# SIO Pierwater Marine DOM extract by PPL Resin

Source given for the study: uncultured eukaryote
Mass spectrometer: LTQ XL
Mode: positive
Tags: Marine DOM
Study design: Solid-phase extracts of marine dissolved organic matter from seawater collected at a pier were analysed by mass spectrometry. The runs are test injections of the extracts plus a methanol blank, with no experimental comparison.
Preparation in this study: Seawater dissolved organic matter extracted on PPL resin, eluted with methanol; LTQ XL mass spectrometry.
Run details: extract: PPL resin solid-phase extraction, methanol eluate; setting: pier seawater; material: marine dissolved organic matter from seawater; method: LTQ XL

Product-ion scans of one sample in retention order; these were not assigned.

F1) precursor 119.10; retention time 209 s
S [>30%]: [91.1126 101.0652]
M [10-30%]: [86.9673 88.9257]
W [<10%]: [62.9919 70.9706 76.9900]

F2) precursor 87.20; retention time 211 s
S [>30%]: [57.0616 59.0421]
M [10-30%]: [55.0845]
W [<10%]: [71.0320]

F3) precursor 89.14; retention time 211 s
S [>30%]: [59.0793 70.9605 72.1616]
M [10-30%]: [72.9513 82.1417]
W [<10%]: [61.2533]

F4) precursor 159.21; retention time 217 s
S [>30%]: [131.1564]
M [10-30%]: [116.9908 127.0392 141.0130]
W [<10%]: [99.0693 102.1260 103.1043 132.0198 144.1153 144.9983]

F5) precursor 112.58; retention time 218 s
S [>30%]: [69.0948 70.0976 83.0020 94.9889]
M [10-30%]: [57.0445 85.0800]

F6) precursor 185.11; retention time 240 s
S [>30%]: [153.0253 157.1705 167.0517]
M [10-30%]: [125.1109 135.1040 149.1859]
W [<10%]: [111.0829 129.0730 139.0977 170.2227]

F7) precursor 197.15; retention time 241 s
S [>30%]: [137.0262 165.1234 179.0890]
M [10-30%]: [123.1098 139.0641 151.1759 155.0394 161.0984 169.1313]
W [<10%]: [141.0629]

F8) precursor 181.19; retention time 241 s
S [>30%]: [121.1109 149.1327 163.0837]
M [10-30%]: [125.1531 135.1643 138.9483 153.1533]
W [<10%]: [107.0067 123.1498 137.1085]

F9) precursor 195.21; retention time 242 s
S [>30%]: [135.1421 153.1303 163.1353 167.1632 177.1624]
M [10-30%]: [121.0719 149.1324 151.1817 180.1569]
W [<10%]: [178.2253]

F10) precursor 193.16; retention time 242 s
S [>30%]: [133.1161 161.1146 165.1445 175.0546]
M [10-30%]: [119.0990 137.1274 147.1837 148.9576 151.1644 178.0783]

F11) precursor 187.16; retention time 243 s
S [>30%]: [145.1590 155.0876 159.1098 169.0433]
M [10-30%]: [127.1416 131.0773 172.1603]
W [<10%]: [105.1169 151.0469 170.2131]

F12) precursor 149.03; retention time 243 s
S [>30%]: [121.0392]
M [10-30%]: [93.0649 105.0317 107.1310]
W [<10%]: [57.0655 69.0131 79.0981 91.0394 117.1397 134.0247]

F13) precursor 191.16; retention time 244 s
S [>30%]: [146.9468 163.1565 172.9827]
M [10-30%]: [131.0925 145.1403 149.1360 159.1546]
W [<10%]: [135.0784 161.1009 176.1352]

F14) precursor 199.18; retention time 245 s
S [>30%]: [157.1626 167.0487 171.1419 181.1621]
M [10-30%]: [139.1251 143.0023 155.1118 184.1963]
W [<10%]: [149.1682 182.0718]

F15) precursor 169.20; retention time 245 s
S [>30%]: [109.1145 126.9839 137.0812 141.0697 151.0856]
M [10-30%]: [84.9246 123.1335 139.0900 153.0749 154.1799]

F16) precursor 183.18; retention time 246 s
S [>30%]: [123.0879 151.0872 155.1411 165.1146]
M [10-30%]: [109.1174 137.0565 141.1065 168.1333]
W [<10%]: [125.0757 127.1279]

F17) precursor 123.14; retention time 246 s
S [>30%]: [81.0247 95.0823]
W [<10%]: [79.0901 91.1255 105.1172 107.0712]

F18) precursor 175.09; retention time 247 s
S [>30%]: [147.1114 157.0793]
M [10-30%]: [119.1174 133.1696 160.0684]
W [<10%]: [105.1193 115.0634 129.1722 131.1498 143.0605]

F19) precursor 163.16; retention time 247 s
S [>30%]: [121.0847 135.0625 145.1393]
M [10-30%]: [105.0774 107.1126 131.0786 133.0995]
W [<10%]: [91.0172 119.1009 129.9759]

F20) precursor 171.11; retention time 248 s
S [>30%]: [139.1060 143.0349 156.1599]
M [10-30%]: [111.1203 125.1144 128.1193 153.1713]
W [<10%]: [83.1163 136.1661 150.1825]

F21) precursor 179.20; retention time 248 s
S [>30%]: [119.1384 137.1538 147.0110 151.1539 161.1359]
M [10-30%]: [121.0473 123.1414 133.0816 135.1265]
W [<10%]: [109.1392]

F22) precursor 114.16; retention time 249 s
S [>30%]: [78.9797 96.0885]
M [10-30%]: [83.9959 86.1142]
W [<10%]: [55.0443 83.1136]

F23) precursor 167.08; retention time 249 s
S [>30%]: [107.0880 125.0695 135.1464 139.0608 149.1107]
M [10-30%]: [121.1203]
W [<10%]: [96.9924 109.1276 111.0710 136.9859]

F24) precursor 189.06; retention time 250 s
S [>30%]: [114.1409 142.1571 147.1334 156.9893 161.0344 171.1478 174.1975]
M [10-30%]: [101.1005 132.1658 133.0666]

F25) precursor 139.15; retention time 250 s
S [>30%]: [97.1304 111.0271 121.1200]
M [10-30%]: [93.1019 95.1268 107.0098]
W [<10%]: [69.0423 83.0844 109.1398 123.9394]

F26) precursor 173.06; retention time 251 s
S [>30%]: [131.1335 154.8972 158.1924]
M [10-30%]: [116.0757 127.1557 141.1552 143.0537]
W [<10%]: [113.1367 135.1138 137.1451]

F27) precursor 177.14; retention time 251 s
S [>30%]: [149.0870 159.0220]
M [10-30%]: [121.0804 145.0782]
W [<10%]: [105.1032 117.0230 119.0332 131.1643 147.0578 161.9952]

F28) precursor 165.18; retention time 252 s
S [>30%]: [123.1471 137.1302 147.1382]
M [10-30%]: [105.0258 119.1506 121.1039 133.0775]
W [<10%]: [81.1012 121.9783 135.0565]

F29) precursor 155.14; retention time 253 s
S [>30%]: [95.1282 109.0359 119.1132 123.0022 127.0705 137.0952]
M [10-30%]: [111.0928]
W [<10%]: [97.1158 125.0785 139.1178]

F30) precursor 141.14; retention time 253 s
S [>30%]: [80.9977 109.0094 113.1463 123.0360]
M [10-30%]: [95.0469 97.0046 99.0440]
W [<10%]: [70.9878 83.0935 85.0955]

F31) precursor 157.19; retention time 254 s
S [>30%]: [125.1460 129.0577 142.1197]
M [10-30%]: [82.8829 111.1294 115.0794 121.1234 130.1222 139.0735 143.1546]

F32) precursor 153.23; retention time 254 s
S [>30%]: [111.0787 125.1161 135.0386]
M [10-30%]: [93.0858 109.0836 121.0909]
W [<10%]: [97.1311 107.1389 123.0186 138.0466]

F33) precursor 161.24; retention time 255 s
S [>30%]: [119.0027 133.0426 143.0001]
M [10-30%]: [105.0981]
W [<10%]: [117.0097 125.1650 131.0536 134.0174 135.0607 151.8216]

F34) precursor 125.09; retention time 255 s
S [>30%]: [97.0532 107.0621]
M [10-30%]: [81.0104 83.0491 93.1127]
W [<10%]: [69.0955 79.1055 82.1044]

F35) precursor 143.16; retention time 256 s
S [>30%]: [111.0283]
M [10-30%]: [83.1053 97.1079 114.9876 125.1037]
W [<10%]: [85.0920 101.0692 128.0815]

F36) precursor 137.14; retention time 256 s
S [>30%]: [95.0929 109.0399]
M [10-30%]: [81.0369 93.1203 119.1370]
W [<10%]: [69.0514 78.9326 91.0386 105.0386 106.9944]

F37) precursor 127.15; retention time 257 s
S [>30%]: [85.0317 95.0001 99.0880 109.0308]
M [10-30%]: [83.0834]
W [<10%]: [57.0599 71.0308 81.0705 93.1183 97.0906]

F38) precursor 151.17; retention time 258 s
S [>30%]: [95.1165 107.1155 109.1015 119.0695 133.0631]
M [10-30%]: [91.1057 93.1123 105.0828 136.1030]
W [<10%]: [80.9241]

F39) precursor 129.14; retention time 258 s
S [>30%]: [69.0565 97.0431 101.0490 111.0449]
M [10-30%]: [59.0729]
W [<10%]: [70.0068 73.0741 85.0817 87.0855 92.9935]

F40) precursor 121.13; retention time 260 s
S [>30%]: [93.0719]
M [10-30%]: [79.0765]
W [<10%]: [54.9761 63.0733 76.9385 89.0973 90.9975]

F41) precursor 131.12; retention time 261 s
S [>30%]: [71.0996 86.1157 99.0576 103.1296]
M [10-30%]: [55.0078 73.0348 128.9131]
W [<10%]: [88.9444 91.0052 117.1274]

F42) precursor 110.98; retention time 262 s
S [>30%]: [83.1171]
M [10-30%]: [68.9991 93.1956]
W [<10%]: [54.9239 67.1532 83.8154]

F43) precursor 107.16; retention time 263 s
S [>30%]: [79.0992 89.1438 91.0477]
W [<10%]: [63.1441 74.9731 92.5444]

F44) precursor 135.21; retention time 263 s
S [>30%]: [107.0863]
M [10-30%]: [117.1400 119.1129]
W [<10%]: [54.9871 73.0971 79.1100 88.9464 103.1150 123.0662]

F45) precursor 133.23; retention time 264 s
S [>30%]: [100.9978 105.0896]
M [10-30%]: [91.0583]
W [<10%]: [87.0700 89.0931 93.1192 97.0010 103.1127 115.0187 116.1176]

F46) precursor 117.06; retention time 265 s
S [>30%]: [59.0560 85.0370]
M [10-30%]: [57.0172 75.1067 99.0728]
W [<10%]: [71.9257 72.9242 100.0929 103.1404 110.1000]

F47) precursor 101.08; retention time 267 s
S [>30%]: [58.9825 69.1911 83.1998]
M [10-30%]: [55.0560 73.3092]
W [<10%]: [57.0914 61.1600 65.1164 67.1599 71.2359]

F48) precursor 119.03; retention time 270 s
S [>30%]: [91.0994 101.0644]
M [10-30%]: [87.0700 112.0933]
W [<10%]: [54.8974 73.0935 77.0909 102.0523]

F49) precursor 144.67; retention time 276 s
S [>30%]: [112.0552 113.0766 117.0357]
M [10-30%]: [71.0741 85.0844 115.0243 127.0106 128.0849 129.0887 130.1115]

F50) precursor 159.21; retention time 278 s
S [>30%]: [131.1286]
M [10-30%]: [127.0301]
W [<10%]: [95.1177 97.1090 113.0823 117.0802 132.1752 141.0941 142.1503 145.1489]

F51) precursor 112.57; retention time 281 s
S [>30%]: [69.0333 70.0889 84.0954 96.9963]
M [10-30%]: [94.1012]
W [<10%]: [54.9855 82.0728 85.0127]

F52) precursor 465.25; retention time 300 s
S [>30%]: [405.2357 433.2963 447.2990]
M [10-30%]: [391.2658 403.2939 421.2345]
W [<10%]: [361.3754 377.2723 419.2865 434.3760]

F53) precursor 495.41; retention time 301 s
S [>30%]: [435.3165 451.3721 463.2605 477.2922]
M [10-30%]: [421.3801 433.2845 459.3507]
W [<10%]: [391.4013 407.4026 419.3224]

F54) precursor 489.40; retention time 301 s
S [>30%]: [445.4219 457.2806 471.3408]
M [10-30%]: [415.4171 427.2744 429.3109 453.2353 458.3886 472.3981]
W [<10%]: [413.2855]

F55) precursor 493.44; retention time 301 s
S [>30%]: [433.2751 449.3548 461.2398 475.2715]
M [10-30%]: [405.3850 419.3187 431.3924]
W [<10%]: [365.3312 389.2326 417.2582]

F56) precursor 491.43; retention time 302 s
S [>30%]: [431.2924 447.3192 459.3162 473.3543]
M [10-30%]: [415.3391 417.3163 429.3273 460.4251 474.4811]
W [<10%]: [403.3794]

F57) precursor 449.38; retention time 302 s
S [>30%]: [389.2493 405.4034 417.2643 431.2946 432.3245]
M [10-30%]: [361.3820 375.3239 387.2595 390.3157 418.3611]

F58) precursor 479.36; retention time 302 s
S [>30%]: [419.1822 435.3447 447.2273 461.2786]
M [10-30%]: [391.3089 405.1931 417.3189]
W [<10%]: [375.3845 403.3221 433.2923]

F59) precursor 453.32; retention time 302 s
S [>30%]: [393.3037 421.2729 435.3842]
M [10-30%]: [379.2769 409.3556 422.3921 436.2486]
W [<10%]: [365.3845 394.2598 407.3336]

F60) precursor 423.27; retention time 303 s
S [>30%]: [363.3044 391.2373 405.2959]
M [10-30%]: [335.3696 349.2547 364.2996 379.4191 392.2647 395.1423 406.3603]
